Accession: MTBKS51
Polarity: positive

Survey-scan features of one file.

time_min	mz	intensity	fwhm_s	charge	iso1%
14.76	540.538	3.9e1	11	-	-
14.76	434.357	3.4e1	6	-	-
14.76	517.439	3.3e1	6	-	-
14.76	186.979	8.8e1	53	-	-
14.76	790.564	4.3e1	8	-	-
14.76	446.354	3.4e1	8	-	-
14.77	510.488	6.4e1	6	-	-
14.78	520.467	8.6e1	4	-	-
14.78	510.482	6.4e1	21	-	-
14.78	563.510	3.5e1	9	-	-
14.78	565.536	3.3e1	12	-	-
14.79	401.285	4.2e1	8	-	-
14.79	394.339	4.2e1	19	-	-
14.79	527.425	4.1e1	3	-	-
14.79	421.337	4.1e1	5	-	-
14.80	484.375	9.4e1	18	-	-
14.80	572.427	6.3e1	8	-	-
14.80	578.539	6.2e1	9	-	-
14.80	580.551	5.9e1	8	-	-
14.80	512.399	5.6e1	9	-	-
14.80	455.421	5.1e1	4	-	-
14.80	608.594	4.5e1	6	-	-
14.80	620.588	4.2e1	4	-	-
14.81	424.368	8.6e1	16	-	-
14.81	450.394	7.2e1	8	-	-
14.81	529.417	4.5e1	3	-	-
14.81	650.632	3.3e1	6	-	-
14.82	490.424	9.5e1	25	1	47
14.82	440.415	7.2e1	5	-	-
14.82	554.441	3.9e1	6	-	-
14.82	574.512	5.8e1	8	-	-
14.82	571.447	4.9e1	5	-	-
14.83	592.565	6.7e1	7	-	-
14.83	493.441	6.7e1	10	-	-
14.83	546.481	5.4e1	8	-	-
14.83	616.444	5.1e1	11	-	-
14.83	437.372	3.3e1	5	-	-
14.84	454.422	1.2e2	7	-	-
14.84	576.524	7.4e1	16	-	-
14.84	440.342	6.8e1	5	-	-
14.84	604.554	5.9e1	19	-	-
14.84	380.320	5.2e1	13	-	-
14.84	553.534	3.7e1	11	-	-
14.84	593.556	3.3e1	8	-	-
14.85	570.447	1.1e2	10	-	-
14.85	488.409	5.8e1	14	-	-
14.85	428.410	4.7e1	12	-	-
14.85	286.900	4.1e1	6	-	-
14.85	486.391	3.6e1	6	-	-
14.86	507.459	7.2e1	12	-	-
14.86	468.366	6.1e1	4	-	-
14.86	483.462	5.2e1	6	-	-
14.86	517.438	4.9e1	8	-	-
14.86	584.467	4.9e1	4	-	-
14.87	469.438	7.0e1	10	-	-
14.87	426.398	6.1e1	25	-	-
14.87	540.527	4.7e1	6	-	-
14.87	271.281	4.2e1	7	-	-
14.87	503.428	3.6e1	7	-	-
14.87	459.341	3.5e1	4	-	-
14.87	433.357	3.3e1	4	-	-
14.87	570.454	1.1e2	4	-	-
14.87	410.344	9.6e1	30	-	-
14.87	542.431	9.4e1	13	-	-
14.87	658.484	7.9e1	4	1	56
14.87	605.568	3.9e1	5	-	-
14.87	391.279	3.3e1	7	-	-
14.88	606.577	7.7e1	13	-	-
14.88	546.489	6.4e1	3	-	-
14.88	540.431	6.1e1	8	-	-
14.88	514.424	5.7e1	4	-	-
14.88	451.388	4.9e1	4	-	-
14.88	380.329	4.3e1	3	-	-
14.88	539.514	3.7e1	6	-	-
14.89	608.583	5.9e1	4	-	-
14.89	477.407	5.3e1	10	-	-
14.89	636.607	4.6e1	6	-	-
14.89	245.881	4.4e1	8	-	-
14.89	579.546	4.2e1	4	-	-
14.89	425.376	4.0e1	9	-	-
14.89	577.536	3.6e1	3	-	-
14.89	619.572	3.3e1	10	-	-
14.90	528.409	1.1e2	10	-	-
14.90	614.476	1.0e2	3	-	-
14.90	600.483	7.3e1	6	-	-
14.90	396.332	5.7e1	13	-	-
14.90	533.469	5.7e1	5	-	-
14.90	549.493	4.9e1	10	-	-
14.90	630.588	4.5e1	6	-	-
14.90	596.588	4.1e1	6	-	-
14.90	624.619	3.9e1	6	-	-
14.91	481.442	8.4e1	15	-	-
14.91	498.388	8.1e1	19	-	-
14.91	634.599	5.4e1	13	-	-
14.92	479.431	6.6e1	14	-	-
14.92	283.277	5.2e1	15	-	-
14.92	537.506	4.4e1	5	-	-
14.92	565.520	4.3e1	7	-	-
14.92	434.355	3.9e1	10	-	-
14.92	644.597	3.5e1	5	-	-
14.93	564.530	9.3e1	12	-	-
14.93	592.555	9.0e1	7	-	-
14.93	605.555	4.2e1	7	-	-
14.93	241.881	4.1e1	4	-	-
14.93	644.582	3.9e1	7	-	-
14.93	502.425	8.5e1	8	-	-
14.93	546.479	7.3e1	4	-	-
14.93	512.497	5.9e1	5	-	-
14.93	503.417	5.2e1	5	-	-
14.93	455.424	5.1e1	4	-	-
14.93	662.623	3.8e1	4	-	-
14.93	460.370	3.6e1	6	-	-
14.93	628.472	3.4e1	4	-	-
14.94	485.370	5.3e1	11	-	-
14.94	380.321	4.5e1	4	-	-
14.94	443.323	3.8e1	9	-	-
14.94	447.356	3.4e1	4	-	-
14.95	536.495	1.0e2	18	-	-
14.95	470.459	7.7e1	13	-	-
14.95	574.506	7.6e1	4	-	-
14.95	642.477	3.7e1	4	-	-
14.96	554.542	6.7e1	13	-	-
14.96	465.407	5.8e1	6	-	-
14.96	366.316	5.8e1	5	-	-
14.96	488.399	5.5e1	6	-	-
14.96	567.552	5.4e1	5	-	-
14.96	568.563	5.3e1	8	-	-
14.96	411.353	5.0e1	11	-	-
14.96	626.551	4.9e1	5	-	-
14.96	553.534	4.2e1	2	-	-
14.96	455.341	3.3e1	5	-	-
14.97	526.414	9.5e1	4	-	-
14.97	521.473	6.5e1	4	-	-
14.97	442.431	6.4e1	19	1	40
14.97	379.296	4.4e1	13	-	-
14.97	460.377	4.2e1	4	-	-
14.97	421.346	4.1e1	10	-	-
14.98	464.415	1.1e2	12	-	-
14.98	602.540	8.1e1	13	-	-
14.98	523.493	5.8e1	8	-	-
14.98	595.579	3.9e1	6	-	-
14.98	447.352	3.8e1	6	-	-
14.98	437.380	3.5e1	9	-	-
14.98	149.955	3.3e1	9	-	-
14.98	603.536	5.1e1	4	-	-
14.98	746.536	5.0e1	22	-	-
14.98	579.545	5.0e1	3	-	-
14.98	628.560	3.4e1	6	-	-
14.99	510.483	1.2e2	5	1	44
14.99	556.440	7.1e1	4	-	-
14.99	462.391	6.4e1	7	-	-
14.99	474.394	5.7e1	9	-	-
14.99	656.570	4.4e1	3	-	-
14.99	165.991	3.9e1	7	-	-
14.99	559.485	3.8e1	4	-	-
15.00	566.543	9.6e1	14	1	41
15.00	470.452	8.0e1	3	-	-
15.00	144.983	5.7e1	12	-	-
15.00	549.504	5.4e1	5	-	-
15.00	428.409	5.0e1	21	-	-
15.00	575.514	4.3e1	4	-	-
15.00	621.588	4.0e1	9	-	-
15.01	532.467	1.2e2	4	-	-
15.01	498.384	7.5e1	4	-	-
15.01	702.516	7.4e1	24	-	-
15.01	422.365	5.5e1	3	-	-
15.01	642.485	4.9e1	4	-	-
15.01	593.555	4.7e1	3	-	-
15.01	503.432	4.3e1	3	-	-
15.01	486.391	3.8e1	5	-	-
15.02	454.356	7.0e1	16	-	-
15.02	526.514	4.5e1	4	-	-
15.02	336.289	3.3e1	2	-	-
15.03	550.514	1.1e2	15	-	-
15.03	490.420	1.1e2	4	-	-
15.03	542.442	1.1e2	6	-	-
15.03	453.403	6.5e1	7	-	-
15.03	622.597	6.4e1	13	-	-
15.03	459.331	4.4e1	11	-	-
15.03	603.550	3.3e1	4	-	-
15.04	484.371	1.3e2	8	-	-
15.04	524.493	1.1e2	5	1	42
15.04	580.554	8.9e1	14	-	-
15.04	450.395	8.4e1	15	-	-
15.04	572.424	6.4e1	3	-	-
15.04	571.454	6.2e1	8	-	-
15.04	703.514	4.5e1	8	-	-
15.04	149.027	4.4e1	6	-	-
15.04	617.565	3.9e1	11	-	-
15.04	538.510	1.0e2	15	-	-
15.04	284.910	1.0e2	7	-	-
15.04	552.529	9.6e1	11	-	-
15.04	590.543	9.1e1	17	-	-
15.04	594.577	8.9e1	17	-	-
15.04	479.421	7.9e1	3	-	-
15.04	540.426	7.8e1	6	-	-
15.04	396.323	6.5e1	8	-	-
15.04	436.378	5.5e1	27	-	-
15.04	549.493	5.4e1	5	-	-
15.04	790.551	4.7e1	6	-	-
15.04	420.347	4.2e1	5	-	-
15.04	427.384	3.5e1	5	-	-
15.05	621.250	1.2e2	11	-	-
15.05	456.440	8.7e1	22	-	-
15.05	440.413	7.4e1	10	-	-
15.05	366.311	7.2e1	13	-	-
15.05	608.590	7.0e1	10	-	-
15.05	746.549	6.0e1	4	-	-
15.05	457.334	3.4e1	5	-	-
15.06	614.480	1.2e2	9	-	-
15.06	514.425	4.8e1	11	-	-
15.06	543.436	4.7e1	6	-	-
15.06	354.298	3.7e1	5	-	-
15.07	509.471	9.8e1	5	-	-
15.07	440.347	9.3e1	9	-	-
15.07	498.481	8.9e1	5	-	-
15.07	422.359	5.9e1	6	-	-
15.07	581.565	4.9e1	5	-	-
15.07	241.884	4.1e1	12	-	-
15.08	642.560	6.5e1	3	-	-
15.08	554.428	6.0e1	9	-	-
15.08	644.577	5.6e1	5	-	-
15.08	286.903	4.8e1	10	-	-
15.08	676.648	4.1e1	2	-	-
15.08	616.447	4.0e1	4	-	-
15.08	587.500	3.9e1	3	-	-
15.09	438.388	1.1e2	4	-	-
15.09	498.488	8.2e1	13	-	-
15.09	588.528	7.7e1	20	-	-
15.09	620.244	5.8e1	4	-	-
15.09	662.627	5.2e1	9	-	-
15.09	156.992	4.8e1	9	-	-
15.09	291.247	4.3e1	7	-	-
15.09	158.963	4.0e1	6	-	-
15.09	441.406	3.8e1	6	-	-
15.09	640.559	3.8e1	2	-	-
15.10	484.378	1.3e2	3	-	-
15.10	614.473	1.2e2	4	-	-
15.10	469.443	8.2e1	4	-	-
15.10	149.950	3.6e1	5	-	-
15.11	556.453	1.1e2	14	-	-
15.11	558.480	8.8e1	4	-	-
15.11	519.461	8.4e1	5	-	-
15.11	636.618	7.3e1	12	-	-
15.11	529.418	7.2e1	16	-	-
15.11	540.527	7.2e1	8	-	-
15.11	453.405	6.3e1	8	-	-
15.11	622.252	6.3e1	8	-	-
15.11	553.537	5.7e1	11	-	-
15.11	442.426	5.3e1	4	-	-
15.11	394.335	4.5e1	6	-	-
15.11	165.989	4.5e1	6	-	-
15.11	433.340	3.8e1	11	-	-
15.12	570.451	1.4e2	14	-	-
15.12	467.420	8.7e1	9	-	-
15.12	581.555	5.6e1	4	-	-
15.12	656.594	5.2e1	10	-	-
15.12	459.340	5.2e1	10	-	-
15.12	545.470	5.2e1	18	-	-
15.12	682.584	4.2e1	6	-	-
15.12	425.371	3.8e1	5	-	-
15.12	447.349	3.7e1	4	-	-
15.12	435.354	3.5e1	4	-	-
15.13	223.986	1.3e2	60	-	-
15.13	423.340	6.6e1	4	-	-
15.13	670.591	4.7e1	4	-	-
15.14	542.435	9.9e1	12	-	-
15.14	533.476	8.0e1	6	-	-
15.14	561.500	6.7e1	15	-	-
15.14	142.991	6.5e1	27	-	-
15.14	760.541	5.1e1	4	-	-
15.14	703.524	4.7e1	7	1	72
15.14	716.520	4.6e1	9	-	-
15.15	535.488	1.0e2	15	-	-
15.15	424.362	8.8e1	12	-	-
15.15	582.579	7.1e1	8	-	-
15.15	541.434	4.2e1	6	-	-
15.15	530.451	1.0e2	12	-	-
15.15	445.312	6.6e1	21	-	-
15.15	660.622	5.5e1	7	1	57
15.15	609.604	4.3e1	4	-	-
15.15	443.317	4.2e1	7	-	-
15.16	590.547	9.7e1	8	-	-
15.16	568.557	9.7e1	3	-	-
15.16	462.388	6.7e1	10	-	-
15.16	422.364	6.4e1	4	-	-
15.16	565.533	6.2e1	17	-	-
15.16	455.431	5.7e1	7	-	-
15.16	448.375	5.0e1	11	-	-
15.16	677.640	3.4e1	6	-	-
15.17	112.518	1.3e2	49	-	-
15.17	505.444	8.6e1	24	-	-
15.17	493.437	8.6e1	5	-	-
15.17	602.547	8.6e1	13	-	-
15.17	115.966	8.0e1	37	-	-
15.17	451.388	5.3e1	8	-	-
15.17	302.897	4.2e1	15	-	-
15.17	511.381	3.3e1	7	-	-
15.18	553.523	5.9e1	5	-	-
15.18	455.425	5.7e1	8	-	-
15.18	425.368	5.6e1	5	-	-
15.18	444.347	4.5e1	5	-	-
15.18	149.023	4.2e1	10	-	-
15.18	427.385	4.1e1	8	-	-
15.18	154.970	3.3e1	4	-	-
15.18	528.532	3.3e1	6	-	-
15.18	583.582	3.3e1	8	-	-
15.19	493.443	1.2e2	25	-	-
15.19	533.467	1.0e2	10	-	-
15.19	410.349	9.5e1	4	-	-
15.19	467.427	8.4e1	7	-	-
15.19	551.513	7.9e1	3	-	-
15.19	502.419	7.9e1	12	-	-
15.19	503.418	6.2e1	11	-	-
15.19	746.540	6.1e1	13	-	-
15.19	543.439	6.0e1	3	-	-
15.19	630.579	5.8e1	4	-	-
15.19	449.371	4.5e1	5	-	-
15.19	447.357	4.2e1	3	-	-
15.19	409.348	3.7e1	8	-	-
15.19	663.435	3.5e1	9	-	-
15.20	618.574	8.8e1	23	1	62
15.20	598.487	8.1e1	5	-	-
15.20	505.438	7.6e1	5	-	-
15.20	636.612	7.0e1	3	-	-
15.20	401.279	6.7e1	27	-	-
15.20	477.405	6.0e1	12	-	-
15.20	380.320	5.9e1	6	-	-
15.20	475.387	4.5e1	16	-	-
15.20	640.550	4.5e1	7	-	-
15.20	527.521	4.5e1	5	-	-
15.20	582.468	4.0e1	5	-	-
15.20	644.473	3.9e1	5	-	-
15.20	597.588	3.8e1	6	-	-
15.20	672.632	3.3e1	5	-	-
15.20	464.408	1.2e2	65	-	-
15.20	490.426	1.2e2	38	-	-
15.20	284.906	1.1e2	40	-	-
15.20	606.570	1.0e2	14	-	-
15.20	396.327	8.5e1	11	-	-
15.20	616.555	8.2e1	14	-	-
15.20	245.879	6.9e1	39	-	-
15.20	567.552	6.1e1	9	-	-
15.20	110.018	6.0e1	43	-	-
15.20	379.294	5.5e1	11	-	-
15.20	703.522	5.3e1	8	-	-
15.20	437.369	4.8e1	4	-	-
15.20	441.333	4.7e1	9	-	-
15.20	149.027	4.5e1	6	-	-
15.20	654.573	4.1e1	3	-	-
15.20	500.402	4.0e1	5	-	-
15.21	578.549	1.1e2	7	-	-
15.21	481.443	1.1e2	15	-	-
15.21	502.428	7.8e1	2	-	-
15.21	638.608	7.0e1	4	-	-
15.21	487.363	6.8e1	9	-	-
15.21	577.535	6.7e1	7	-	-
15.21	603.535	5.4e1	5	-	-
15.21	113.968	4.1e1	5	-	-
15.21	730.551	3.9e1	4	-	-
15.21	138.977	3.8e1	14	-	-
15.21	407.329	3.4e1	18	-	-
15.22	530.455	1.2e2	5	-	-
15.22	540.433	7.2e1	15	-	-
15.22	621.588	7.1e1	13	-	-
15.22	517.436	6.7e1	16	-	-
15.22	383.212	5.4e1	12	-	-
15.22	790.574	3.7e1	4	-	-
15.23	529.417	8.2e1	6	-	-
15.23	282.272	7.0e1	8	-	-
15.23	599.483	7.0e1	6	-	-
15.23	577.524	6.8e1	14	-	-
15.23	447.351	5.7e1	6	-	-
15.23	514.411	5.6e1	4	-	-
15.23	633.583	5.4e1	4	-	-
15.23	760.559	4.9e1	6	-	-
15.23	256.910	4.3e1	14	-	-
15.24	145.956	8.6e1	20	-	-
15.24	612.522	6.4e1	7	-	-
15.24	165.991	5.6e1	16	-	-
15.24	676.643	4.9e1	5	-	-
15.24	419.317	4.4e1	12	-	-
15.24	575.393	3.9e1	3	-	-
15.24	690.667	3.6e1	3	-	-
15.24	349.279	3.5e1	4	-	-
15.24	712.616	3.3e1	5	-	-
15.25	113.016	1.4e2	45	-	-
15.25	456.443	9.8e1	19	1	34
15.25	571.453	8.1e1	12	-	-
15.25	636.621	7.6e1	3	-	-
15.25	644.588	6.4e1	4	-	-
15.25	477.412	5.7e1	5	-	-
15.25	703.508	4.4e1	9	-	-
15.25	486.495	3.9e1	9	-	-
15.25	144.984	1.0e2	15	-	-
15.25	519.454	9.6e1	17	-	-
15.25	608.588	9.2e1	10	-	-
15.25	141.960	7.8e1	8	-	-
15.25	531.445	7.3e1	6	-	-
15.25	426.398	6.6e1	4	-	-
